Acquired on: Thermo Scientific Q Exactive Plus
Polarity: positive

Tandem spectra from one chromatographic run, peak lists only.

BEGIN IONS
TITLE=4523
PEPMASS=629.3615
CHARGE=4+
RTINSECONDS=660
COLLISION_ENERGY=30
177.112 73
193.050 64
221.138 43
237.076 53
281.102 100
325.129 61
369.155 28
620.849 92
621.351 50
629.366 79
END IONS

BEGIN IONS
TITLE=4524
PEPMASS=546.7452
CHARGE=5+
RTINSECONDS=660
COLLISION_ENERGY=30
199.125 51
207.640 19
221.139 100
229.652 25
243.152 50
251.666 22
265.164 25
270.841 17
273.678 29
283.177 21
END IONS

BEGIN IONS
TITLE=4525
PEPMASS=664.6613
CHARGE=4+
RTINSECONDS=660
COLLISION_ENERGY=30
193.050 66
199.125 40
221.139 78
237.076 87
281.103 40
369.156 33
660.159 42
660.407 89
660.657 52
664.657 100
END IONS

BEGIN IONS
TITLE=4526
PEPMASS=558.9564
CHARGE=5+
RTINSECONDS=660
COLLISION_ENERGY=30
199.125 62
221.139 100
229.652 33
243.152 42
251.665 24
265.165 29
273.678 23
551.946 24
552.146 41
552.346 36
END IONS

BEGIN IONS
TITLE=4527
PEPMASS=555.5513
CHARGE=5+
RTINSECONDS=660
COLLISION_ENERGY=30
199.125 70
207.639 22
221.139 100
229.652 34
243.152 41
251.665 37
265.165 31
270.841 25
273.678 27
283.175 23
END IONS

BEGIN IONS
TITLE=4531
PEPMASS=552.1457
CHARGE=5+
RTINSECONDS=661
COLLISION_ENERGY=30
199.125 69
199.627 18
221.139 100
221.639 18
229.652 30
243.151 47
251.665 28
265.164 28
283.175 18
285.515 18
END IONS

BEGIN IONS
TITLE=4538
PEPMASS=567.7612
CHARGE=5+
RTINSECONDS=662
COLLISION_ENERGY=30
199.125 68
221.139 100
229.652 34
243.152 36
251.665 23
265.165 31
273.678 24
560.952 44
561.153 24
564.357 34
END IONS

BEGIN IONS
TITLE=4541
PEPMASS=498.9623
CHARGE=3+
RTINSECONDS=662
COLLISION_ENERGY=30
110.036 16
133.086 46
149.023 29
177.112 22
193.050 87
194.053 8
221.138 9
237.076 100
238.079 12
739.429 9
END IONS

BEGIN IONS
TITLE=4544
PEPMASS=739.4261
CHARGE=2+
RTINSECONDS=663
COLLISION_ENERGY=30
110.036 20
133.086 31
149.023 14
177.112 12
193.050 43
237.076 100
238.079 9
281.102 13
730.914 12
739.428 34
END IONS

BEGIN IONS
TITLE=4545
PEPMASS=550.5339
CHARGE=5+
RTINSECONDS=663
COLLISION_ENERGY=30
190.120 18
199.125 91
199.627 17
207.066 85
221.139 100
243.151 32
265.165 29
283.176 24
327.201 17
533.258 19
END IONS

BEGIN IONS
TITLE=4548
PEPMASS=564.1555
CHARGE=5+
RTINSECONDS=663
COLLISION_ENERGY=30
199.125 66
207.638 19
221.139 100
221.640 21
229.652 34
243.152 45
251.665 37
265.165 26
273.678 21
283.177 21
END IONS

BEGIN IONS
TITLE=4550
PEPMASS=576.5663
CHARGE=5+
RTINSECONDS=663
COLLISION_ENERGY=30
199.125 68
221.139 100
229.652 29
243.152 40
251.665 27
265.165 28
569.757 38
569.956 35
573.163 35
573.361 33
END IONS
